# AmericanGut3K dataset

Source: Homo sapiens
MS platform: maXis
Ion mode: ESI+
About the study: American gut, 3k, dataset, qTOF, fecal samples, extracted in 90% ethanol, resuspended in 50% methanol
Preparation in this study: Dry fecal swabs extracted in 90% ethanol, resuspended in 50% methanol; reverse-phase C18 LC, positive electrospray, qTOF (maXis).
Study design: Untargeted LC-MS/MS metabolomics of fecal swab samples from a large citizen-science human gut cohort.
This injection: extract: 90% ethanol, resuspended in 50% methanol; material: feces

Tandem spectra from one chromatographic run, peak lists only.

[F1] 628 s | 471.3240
strong (>30%): 262.0499 359.0750 361.1742 400.2328 401.2812 407.2294 424.9530 430.9692 449.0222 468.3673 468.5579 469.2008 469.2434 469.2831 469.5529

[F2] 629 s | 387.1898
strong (>30%): 385.2613
medium (5-30%): 150.0623 182.9791 245.0971 261.0703 268.8033 283.1535 307.9959 318.9950 339.3426 341.1947 342.1919 371.9000

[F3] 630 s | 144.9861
strong (>30%): 121.9654
medium (5-30%): 131.9616
weak (<5%): 117.9781 121.9326 122.9698 123.9644

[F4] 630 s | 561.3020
strong (>30%): 559.5181
medium (5-30%): 559.3783
weak (<5%): 457.2807 515.3190 558.5256 559.2745

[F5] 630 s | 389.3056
strong (>30%): 387.1955
medium (5-30%): 123.0458 137.0224 172.9812 186.1006 202.9025 203.8187 211.0894 250.9960 283.1437 341.1908 389.3115
weak (<5%): 252.9848 342.1881 387.2693
